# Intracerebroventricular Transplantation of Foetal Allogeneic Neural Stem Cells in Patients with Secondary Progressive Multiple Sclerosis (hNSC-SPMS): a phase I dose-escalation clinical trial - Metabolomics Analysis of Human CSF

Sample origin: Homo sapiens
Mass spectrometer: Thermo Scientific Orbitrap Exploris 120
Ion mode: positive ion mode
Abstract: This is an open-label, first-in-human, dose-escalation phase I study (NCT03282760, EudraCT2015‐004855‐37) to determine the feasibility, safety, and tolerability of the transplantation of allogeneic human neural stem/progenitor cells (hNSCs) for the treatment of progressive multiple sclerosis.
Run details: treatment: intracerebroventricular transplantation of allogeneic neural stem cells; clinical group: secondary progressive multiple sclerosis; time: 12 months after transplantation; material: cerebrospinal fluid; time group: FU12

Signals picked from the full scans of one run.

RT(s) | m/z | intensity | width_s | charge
123 | 593.158 | 1.5e5 | 21 | 1
123 | 311.183 | 1.1e5 | 1 | -
123 | 265.141 | 9.8e4 | 1 | -
123 | 243.159 | 7.2e4 | 1 | -
123 | 271.190 | 6.6e4 | 1 | -
123 | 447.293 | 5.6e4 | 1 | -
123 | 410.856 | 5.1e4 | 3 | -
123 | 275.258 | 4.6e4 | 2 | -
123 | 209.154 | 4.5e5 | 1 | -
123 | 214.180 | 1.8e5 | 1 | -
123 | 236.162 | 1.6e5 | 1 | -
123 | 397.325 | 8.7e4 | 10 | -
123 | 251.162 | 6.7e4 | 4 | -
123 | 335.183 | 4.0e4 | 3 | -
123 | 357.067 | 3.9e4 | 6 | -
124 | 443.199 | 1.6e5 | 2 | -
124 | 384.325 | 1.4e5 | 5 | -
124 | 293.172 | 7.4e4 | 4 | -
124 | 426.194 | 7.2e4 | 1 | -
124 | 249.146 | 4.8e4 | 1 | -
124 | 183.138 | 4.5e4 | 8 | -
124 | 785.146 | 3.9e4 | 7 | -
124 | 302.305 | 4.4e5 | 1 | -
124 | 125.096 | 9.4e4 | 2 | -
124 | 277.216 | 8.8e4 | 2 | -
124 | 503.108 | 8.5e4 | 10 | -
124 | 807.262 | 7.9e4 | 5 | -
124 | 425.324 | 7.3e4 | 6 | -
124 | 631.193 | 6.7e4 | 8 | -
124 | 391.333 | 6.1e4 | 4 | -
124 | 590.267 | 5.8e4 | 6 | -
124 | 788.672 | 4.1e4 | 5 | -
124 | 375.212 | 4.7e5 | 2 | -
124 | 387.274 | 3.9e5 | 2 | 1
124 | 277.128 | 3.6e5 | 1 | -
124 | 213.600 | 2.6e5 | 2 | -
124 | 318.300 | 1.3e5 | 1 | -
124 | 235.130 | 1.3e5 | 1 | -
124 | 511.187 | 1.3e5 | 2 | -
124 | 411.189 | 9.9e4 | 1 | -
124 | 209.117 | 8.7e4 | 1 | -
124 | 185.117 | 8.5e4 | 1 | -
124 | 277.141 | 5.7e4 | 3 | -
124 | 104.107 | 5.5e4 | 2 | -
124 | 390.112 | 4.9e4 | 10 | -
124 | 400.338 | 4.6e4 | 5 | -
124 | 647.162 | 4.2e4 | 1 | -
124 | 341.262 | 4.2e4 | 5 | -
124 | 155.993 | 4.1e4 | 3 | -
124 | 206.513 | 4.5e5 | 1 | -
124 | 518.322 | 4.2e5 | 2 | 1
124 | 451.230 | 4.2e5 | 1 | -
124 | 361.036 | 3.3e5 | 2 | 1
124 | 258.279 | 2.4e5 | 1 | -
124 | 281.051 | 1.1e5 | 3 | -
124 | 341.051 | 1.0e5 | 2 | -
124 | 327.141 | 9.0e4 | 1 | -
124 | 316.285 | 8.5e4 | 1 | -
124 | 383.204 | 6.8e4 | 16 | -
124 | 300.061 | 6.7e4 | 2 | -
124 | 195.138 | 6.1e4 | 4 | -
124 | 412.018 | 5.1e4 | 1 | -
124 | 669.175 | 4.3e4 | 10 | -
125 | 546.356 | 6.7e5 | 2 | 1
125 | 519.139 | 5.6e5 | 15 | 1
125 | 113.071 | 3.8e5 | 1 | -
125 | 299.062 | 3.5e5 | 2 | -
125 | 83.060 | 3.2e5 | 2 | -
125 | 297.082 | 2.7e5 | 13 | -
125 | 804.265 | 2.5e5 | 6 | 1
125 | 322.078 | 1.7e5 | 2 | -
125 | 814.689 | 1.6e5 | 12 | -
125 | 407.042 | 1.5e5 | 1 | -
125 | 340.053 | 1.5e5 | 1 | -
125 | 256.300 | 1.3e5 | 1 | -
125 | 786.657 | 1.2e5 | 10 | 1
125 | 703.575 | 1.0e5 | 10 | -
125 | 746.606 | 9.6e4 | 8 | 1
125 | 343.286 | 7.0e4 | 3 | -
125 | 586.309 | 6.2e4 | 2 | -
125 | 112.520 | 6.1e4 | 5 | -
125 | 301.059 | 6.0e4 | 2 | -
125 | 438.979 | 4.9e4 | 2 | -
125 | 731.607 | 4.2e4 | 8 | -
125 | 85.076 | 2.2e5 | 2 | -
125 | 161.081 | 2.1e5 | 2 | -
125 | 568.338 | 1.5e5 | 2 | 1
125 | 174.128 | 1.3e5 | 17 | -
125 | 199.169 | 1.1e5 | 1 | -
125 | 296.146 | 6.7e4 | 2 | -
125 | 298.082 | 6.1e4 | 14 | -
125 | 214.253 | 5.7e4 | 2 | -
125 | 385.333 | 5.2e4 | 2 | -
125 | 109.524 | 5.0e4 | 9 | -
125 | 393.832 | 4.9e4 | 7 | -
125 | 74.060 | 4.8e4 | 2 | -
125 | 805.170 | 4.1e4 | 2 | -
125 | 924.271 | 3.9e5 | 5 | -
125 | 925.271 | 3.9e5 | 4 | 1
125 | 309.086 | 2.9e5 | 1 | -
125 | 541.142 | 1.0e5 | 4 | -
125 | 267.091 | 9.5e4 | 1 | -
125 | 802.249 | 9.1e4 | 1 | 1
125 | 790.248 | 7.4e4 | 2 | -
125 | 149.023 | 6.7e4 | 2 | -
125 | 610.185 | 5.6e4 | 5 | -
125 | 241.216 | 5.6e4 | 5 | -
125 | 704.212 | 5.2e4 | 2 | -
125 | 300.290 | 5.0e4 | 1 | -
125 | 351.214 | 4.9e4 | 9 | -
125 | 536.165 | 4.8e4 | 1 | -
125 | 460.961 | 4.5e4 | 2 | -
125 | 291.157 | 4.3e4 | 3 | -
126 | 80.049 | 1.7e5 | 5 | -
126 | 429.089 | 8.1e4 | 10 | -
126 | 420.290 | 5.9e4 | 8 | -
126 | 355.278 | 5.2e4 | 7 | -
126 | 521.118 | 4.8e5 | 5 | 1
126 | 195.065 | 2.3e5 | 1 | -
126 | 247.167 | 1.4e5 | 14 | -
126 | 397.834 | 8.3e4 | 7 | -
126 | 559.074 | 5.9e4 | 2 | -
126 | 725.164 | 4.3e4 | 9 | -
126 | 337.235 | 4.3e4 | 1 | -
126 | 543.100 | 6.2e5 | 4 | 1
126 | 261.110 | 4.9e5 | 1 | -
126 | 113.071 | 2.9e5 | 1 | -
126 | 136.022 | 2.6e5 | 1 | -
126 | 540.141 | 2.5e5 | 5 | -
126 | 398.341 | 1.8e5 | 7 | 2
126 | 328.321 | 1.8e5 | 1 | -
126 | 90.008 | 9.6e4 | 2 | -
126 | 407.066 | 8.7e4 | 9 | -
126 | 270.316 | 8.3e4 | 1 | -
126 | 155.143 | 4.6e4 | 2 | -
126 | 407.346 | 2.0e5 | 7 | 2
126 | 406.338 | 1.9e5 | 6 | -
126 | 927.269 | 1.6e5 | 4 | 1
126 | 435.235 | 1.6e5 | 1 | -
126 | 393.330 | 1.0e5 | 8 | -
126 | 384.827 | 8.9e4 | 5 | -
126 | 374.326 | 6.9e4 | 1 | -
126 | 155.107 | 5.8e4 | 2 | -
126 | 249.146 | 4.4e4 | 2 | -
127 | 397.333 | 1.6e5 | 8 | -
127 | 371.317 | 6.7e4 | 7 | -
127 | 211.169 | 5.8e4 | 5 | -
127 | 433.799 | 4.9e4 | 11 | -
127 | 250.178 | 6.3e5 | 1 | 1
127 | 167.107 | 1.4e5 | 1 | -
127 | 215.053 | 7.8e4 | 1 | -
127 | 550.845 | 4.1e4 | 4 | -
127 | 273.242 | 4.1e4 | 5 | -
127 | 191.164 | 1.1e5 | 1 | -
127 | 815.693 | 5.4e4 | 12 | -
127 | 482.857 | 4.0e4 | 5 | -
127 | 218.920 | 6.8e5 | 1 | -
127 | 498.901 | 6.3e5 | 1 | -
127 | 463.131 | 5.9e5 | 1 | 1
127 | 352.898 | 4.5e5 | 1 | -
127 | 140.068 | 4.3e5 | 1 | -
127 | 566.889 | 3.4e5 | 1 | -
127 | 420.885 | 3.1e5 | 2 | -
127 | 372.882 | 3.0e5 | 1 | -
127 | 413.266 | 3.0e5 | 6 | 1
127 | 180.990 | 2.8e5 | 1 | -
127 | 419.024 | 2.7e5 | 1 | -
127 | 440.869 | 2.6e5 | 1 | -
127 | 82.945 | 2.6e5 | 1 | -
127 | 810.599 | 2.4e5 | 1 | 1
127 | 833.651 | 2.3e5 | 1 | 1
127 | 782.568 | 2.3e5 | 1 | 1
127 | 284.910 | 2.2e5 | 1 | -
127 | 488.873 | 2.1e5 | 4 | -
127 | 835.667 | 2.0e5 | 1 | 1
127 | 803.171 | 1.8e5 | 1 | 1
127 | 162.907 | 1.8e5 | 1 | -
127 | 265.090 | 1.6e5 | 1 | -
127 | 474.940 | 1.6e5 | 1 | -
127 | 406.953 | 1.5e5 | 1 | -
127 | 186.981 | 1.4e5 | 1 | -
127 | 556.860 | 1.3e5 | 1 | -
127 | 181.988 | 1.3e5 | 1 | -
127 | 634.877 | 1.2e5 | 2 | -
127 | 354.895 | 1.2e5 | 2 | -
127 | 377.023 | 1.1e5 | 1 | -
127 | 540.890 | 1.1e5 | 6 | -
127 | 242.925 | 1.0e5 | 1 | -
127 | 702.864 | 1.0e5 | 4 | -
127 | 209.946 | 1.0e5 | 1 | -
127 | 472.902 | 1.0e5 | 7 | -
127 | 422.882 | 9.7e4 | 2 | -
127 | 208.040 | 9.7e4 | 1 | -
127 | 139.963 | 9.7e4 | 2 | -
127 | 768.588 | 9.5e4 | 1 | -
127 | 508.857 | 9.1e4 | 1 | -
127 | 306.895 | 8.9e4 | 1 | -
127 | 201.991 | 8.6e4 | 1 | -
127 | 624.848 | 8.5e4 | 5 | -
127 | 184.889 | 7.1e4 | 1 | -
127 | 770.851 | 6.2e4 | 4 | -
127 | 268.962 | 6.1e4 | 1 | -
127 | 490.870 | 5.9e4 | 4 | -
127 | 725.558 | 5.8e4 | 1 | -
127 | 342.869 | 5.5e4 | 2 | -
127 | 410.856 | 4.8e4 | 6 | -
127 | 808.585 | 4.7e4 | 2 | -
127 | 704.579 | 4.1e4 | 9 | -
127 | 760.823 | 4.0e4 | 3 | -
128 | 124.087 | 7.3e5 | 2 | -
128 | 813.686 | 4.0e5 | 11 | -
128 | 811.669 | 3.9e5 | 11 | 1
128 | 788.617 | 3.4e5 | 12 | 1
128 | 760.586 | 2.4e5 | 11 | 1
128 | 249.058 | 2.4e5 | 1 | -
128 | 785.653 | 2.3e5 | 12 | -
128 | 511.230 | 1.7e5 | 1 | -
128 | 236.141 | 1.6e5 | 1 | -
128 | 250.038 | 1.5e5 | 1 | -
128 | 266.087 | 1.4e5 | 1 | -
128 | 208.032 | 1.3e5 | 1 | -
128 | 265.053 | 1.3e5 | 1 | -
128 | 807.635 | 1.2e5 | 2 | 1
128 | 138.995 | 1.1e5 | 2 | -
128 | 183.986 | 1.1e5 | 1 | -
128 | 226.042 | 1.0e5 | 1 | -
128 | 759.638 | 9.1e4 | 11 | -
128 | 209.029 | 7.3e4 | 1 | -
128 | 425.966 | 7.1e4 | 1 | -
128 | 384.963 | 5.8e4 | 1 | -
128 | 786.602 | 5.8e4 | 9 | 1
128 | 758.570 | 5.2e4 | 8 | -
128 | 411.272 | 4.9e4 | 2 | -
128 | 772.622 | 4.7e4 | 9 | -
128 | 565.069 | 4.2e4 | 1 | -
128 | 838.838 | 4.0e4 | 1 | -
128 | 447.311 | 2.2e5 | 1 | -
128 | 109.065 | 2.0e5 | 1 | -
128 | 151.123 | 1.0e5 | 1 | -
128 | 799.670 | 8.6e4 | 11 | 1
128 | 433.298 | 8.0e4 | 11 | -
128 | 298.111 | 7.3e4 | 2 | -
128 | 434.306 | 6.4e4 | 10 | 2
128 | 313.237 | 6.7e5 | 1 | -
128 | 375.212 | 6.0e5 | 1 | 1
128 | 151.112 | 3.4e5 | 1 | -
128 | 443.199 | 2.1e5 | 1 | -
128 | 214.090 | 1.0e5 | 1 | -
128 | 333.167 | 8.6e4 | 1 | -
128 | 556.173 | 4.5e4 | 3 | -
128 | 185.116 | 4.1e4 | 2 | -
128 | 229.141 | 4.1e4 | 6 | -
128 | 307.188 | 4.0e4 | 4 | -
129 | 301.075 | 6.3e5 | 1 | -
129 | 780.229 | 5.2e5 | 2 | 1
129 | 83.060 | 5.1e5 | 2 | -
129 | 409.256 | 4.9e5 | 2 | -
129 | 538.145 | 3.5e5 | 2 | -
129 | 241.074 | 2.4e5 | 1 | -
129 | 209.154 | 2.0e5 | 1 | -
129 | 126.103 | 1.6e5 | 2 | -
129 | 87.092 | 1.1e5 | 2 | -
129 | 101.071 | 1.1e5 | 2 | -
129 | 111.092 | 7.6e4 | 2 | -
129 | 258.279 | 7.6e4 | 2 | -
129 | 702.214 | 6.5e4 | 8 | -
129 | 407.066 | 5.6e4 | 2 | -
129 | 305.172 | 5.4e4 | 3 | -
129 | 151.075 | 5.0e4 | 2 | -
129 | 404.301 | 4.9e4 | 2 | -
129 | 304.300 | 4.7e5 | 2 | 1
129 | 113.964 | 3.3e5 | 8 | -
129 | 432.238 | 2.7e5 | 1 | -
129 | 341.196 | 1.8e5 | 1 | -
129 | 215.164 | 1.5e5 | 1 | -
129 | 407.346 | 1.5e5 | 3 | -
129 | 419.241 | 1.5e5 | 1 | -
129 | 150.091 | 1.3e5 | 1 | -
129 | 197.154 | 1.0e5 | 1 | -
129 | 227.164 | 4.9e4 | 2 | -
129 | 94.045 | 4.7e4 | 3 | -
129 | 169.122 | 4.2e4 | 4 | -
129 | 522.356 | 3.4e5 | 3 | 1
129 | 321.086 | 3.3e5 | 1 | -
129 | 192.138 | 3.0e5 | 1 | -
129 | 544.338 | 1.1e5 | 3 | 1
129 | 384.325 | 1.0e5 | 5 | -
129 | 406.840 | 1.0e5 | 4 | -
129 | 90.008 | 8.9e4 | 1 | -
129 | 139.112 | 5.8e4 | 3 | -
129 | 545.097 | 4.8e4 | 2 | -
129 | 892.232 | 4.1e4 | 4 | -
129 | 929.226 | 7.2e5 | 6 | 1
129 | 634.151 | 2.1e5 | 18 | -
129 | 490.071 | 2.0e5 | 2 | -
129 | 80.049 | 1.9e5 | 3 | -
129 | 491.068 | 1.3e5 | 3 | -
129 | 397.333 | 1.1e5 | 4 | 2
129 | 805.265 | 9.1e4 | 2 | 1
129 | 181.122 | 7.0e4 | 2 | -
129 | 393.298 | 6.1e4 | 3 | -
129 | 263.162 | 5.7e4 | 2 | -
129 | 335.220 | 4.1e4 | 3 | -
129 | 487.110 | 4.0e4 | 2 | -
130 | 165.139 | 1.8e5 | 1 | -
130 | 99.014 | 1.1e5 | 2 | -
130 | 119.014 | 1.0e5 | 4 | -
130 | 211.131 | 9.5e4 | 2 | -
130 | 393.330 | 8.6e4 | 3 | -
130 | 243.195 | 6.2e4 | 2 | -
130 | 945.200 | 5.4e4 | 9 | -
130 | 691.160 | 5.0e4 | 4 | -
130 | 225.149 | 5.8e5 | 1 | -
130 | 299.183 | 3.3e5 | 8 | 1
130 | 255.232 | 1.6e5 | 2 | -
130 | 398.341 | 1.6e5 | 3 | 2
130 | 406.338 | 1.3e5 | 4 | -
130 | 946.200 | 5.3e4 | 7 | 1
130 | 383.259 | 4.1e4 | 2 | -
130 | 311.185 | 6.2e5 | 1 | -
130 | 327.008 | 4.6e5 | 1 | -
130 | 176.107 | 4.3e5 | 1 | -
130 | 329.005 | 4.3e5 | 1 | -
130 | 431.068 | 2.7e5 | 2 | 1
130 | 333.167 | 2.5e5 | 1 | -
130 | 485.113 | 1.9e5 | 2 | 1
130 | 355.149 | 1.5e5 | 1 | -
130 | 359.028 | 1.0e5 | 2 | -
130 | 407.847 | 8.8e4 | 4 | -
130 | 371.316 | 7.4e4 | 4 | -
130 | 183.988 | 6.7e4 | 2 | -
130 | 384.827 | 4.3e4 | 4 | -
130 | 489.071 | 6.6e5 | 2 | -
130 | 110.522 | 4.4e5 | 3 | -
130 | 135.003 | 3.3e5 | 1 | -
130 | 693.117 | 3.0e5 | 4 | 1
130 | 933.224 | 1.4e5 | 6 | 1
130 | 111.522 | 9.0e4 | 3 | -
130 | 90.008 | 6.7e4 | 3 | -
130 | 228.956 | 5.8e4 | 1 | -
130 | 339.214 | 4.9e4 | 3 | -
131 | 209.154 | 3.2e5 | 2 | -
131 | 645.187 | 1.2e5 | 3 | 1
131 | 449.079 | 1.1e5 | 2 | -
131 | 640.231 | 5.8e4 | 5 | 1
131 | 688.162 | 3.2e5 | 4 | -
131 | 690.159 | 1.4e5 | 4 | -
131 | 484.116 | 1.3e5 | 1 | -
131 | 229.068 | 6.2e4 | 2 | -
131 | 235.130 | 3.5e5 | 1 | -
131 | 573.168 | 1.8e5 | 2 | -
131 | 515.137 | 1.5e5 | 2 | -
131 | 135.079 | 9.3e4 | 1 | -
131 | 259.125 | 9.2e4 | 1 | -
131 | 199.180 | 7.3e4 | 20 | -
131 | 393.832 | 4.2e4 | 3 | -
131 | 165.076 | 7.1e5 | 1 | -
131 | 235.069 | 6.4e5 | 2 | 2
131 | 119.086 | 6.3e5 | 1 | 1
131 | 135.080 | 5.8e5 | 1 | -
131 | 649.274 | 5.0e5 | 1 | -
131 | 357.067 | 4.6e5 | 1 | -
131 | 867.372 | 4.2e5 | 1 | 1
131 | 919.385 | 3.3e5 | 1 | 1
131 | 494.254 | 2.5e5 | 1 | 1
131 | 446.254 | 2.4e5 | 2 | 1
131 | 483.249 | 1.7e5 | 1 | -
131 | 256.582 | 1.4e5 | 1 | -
131 | 127.039 | 1.1e5 | 1 | -
131 | 234.071 | 9.8e4 | 1 | -
131 | 474.285 | 9.6e4 | 1 | -
131 | 839.419 | 9.6e4 | 1 | -
131 | 502.280 | 9.3e4 | 1 | -
131 | 910.544 | 8.8e4 | 1 | -
131 | 909.357 | 8.4e4 | 1 | -
131 | 129.055 | 8.3e4 | 1 | -
131 | 211.169 | 6.9e4 | 2 | -
131 | 105.954 | 5.6e4 | 7 | -
131 | 128.904 | 5.2e4 | 4 | -
132 | 119.084 | 6.9e5 | 1 | 1
132 | 356.069 | 6.4e5 | 1 | 1
132 | 271.188 | 6.3e5 | 1 | -
132 | 276.096 | 5.1e5 | 2 | 2
132 | 501.296 | 2.8e5 | 1 | -
132 | 391.092 | 2.5e5 | 1 | -
132 | 408.118 | 2.1e5 | 1 | -
132 | 80.037 | 1.6e5 | 2 | -
132 | 495.152 | 1.5e5 | 2 | -
132 | 375.077 | 1.5e5 | 1 | -
132 | 243.522 | 1.3e5 | 1 | -
132 | 151.112 | 1.2e5 | 1 | -
132 | 163.098 | 1.1e5 | 2 | -
132 | 473.265 | 1.1e5 | 2 | -
132 | 445.011 | 1.0e5 | 1 | -
132 | 462.248 | 9.9e4 | 1 | -
132 | 223.009 | 8.4e4 | 1 | -
132 | 254.585 | 8.2e4 | 1 | -
132 | 73.046 | 6.8e4 | 1 | -
132 | 88.112 | 6.7e4 | 2 | -
132 | 98.014 | 6.4e4 | 7 | -
